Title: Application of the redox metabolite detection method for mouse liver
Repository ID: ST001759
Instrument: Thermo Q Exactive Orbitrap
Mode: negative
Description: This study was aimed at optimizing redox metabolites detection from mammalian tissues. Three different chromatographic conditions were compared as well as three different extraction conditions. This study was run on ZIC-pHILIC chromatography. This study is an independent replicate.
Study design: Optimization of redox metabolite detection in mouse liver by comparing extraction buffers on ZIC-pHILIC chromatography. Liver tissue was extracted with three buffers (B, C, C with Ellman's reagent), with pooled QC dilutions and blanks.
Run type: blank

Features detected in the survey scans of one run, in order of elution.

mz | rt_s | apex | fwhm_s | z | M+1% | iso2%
94.030 | 707 | 1.5e4 | 64 | - | - | -
137.987 | 707 | 1.4e4 | 11 | - | - | -
240.881 | 707 | 1.3e4 | 10 | - | - | -
74.025 | 707 | 1.2e4 | 11 | - | - | -
364.847 | 709 | 2.1e4 | 18 | - | - | -
200.987 | 709 | 2.0e4 | 59 | - | - | -
125.025 | 709 | 1.8e4 | 55 | - | - | -
207.012 | 709 | 1.7e4 | 22 | - | - | -
258.894 | 709 | 1.6e4 | 13 | - | - | -
197.097 | 709 | 1.5e4 | 13 | - | - | -
253.145 | 709 | 1.2e4 | 59 | - | - | -
136.974 | 709 | 1.2e4 | 9 | - | - | -
248.928 | 711 | 1.6e4 | 15 | - | - | -
368.872 | 711 | 1.6e4 | 20 | - | - | -
292.192 | 711 | 1.4e4 | 7 | - | - | -
298.887 | 711 | 1.2e4 | 10 | - | - | -
247.171 | 713 | 1.3e4 | 7 | - | - | -
151.051 | 715 | 1.6e4 | 18 | - | - | -
221.118 | 715 | 1.5e4 | 11 | - | - | -
240.059 | 715 | 1.5e4 | 10 | - | - | -
166.015 | 715 | 1.5e4 | 13 | - | - | -
98.956 | 715 | 1.3e4 | 13 | - | - | -
235.134 | 715 | 1.2e4 | 33 | - | - | -
197.166 | 715 | 1.2e4 | 9 | - | - | -
225.186 | 717 | 1.9e4 | 15 | - | - | -
239.202 | 717 | 1.8e4 | 14 | - | - | -
132.868 | 717 | 1.6e4 | 15 | - | - | -
227.129 | 717 | 1.6e4 | 7 | - | - | -
212.075 | 717 | 1.4e4 | 22 | - | - | -
176.933 | 717 | 1.4e4 | 13 | - | - | -
224.028 | 717 | 1.4e4 | 10 | - | - | -
86.000 | 717 | 1.3e4 | 39 | - | - | -
162.093 | 717 | 1.3e4 | 9 | - | - | -
183.139 | 717 | 1.2e4 | 11 | - | - | -
465.306 | 717 | 1.2e4 | 10 | - | - | -
190.919 | 720 | 2.3e4 | 64 | - | - | -
327.181 | 720 | 1.6e4 | 7 | - | - | -
126.020 | 720 | 1.5e4 | 18 | - | - | -
440.861 | 720 | 1.4e4 | 11 | - | - | -
221.155 | 720 | 1.3e4 | 7 | - | - | -
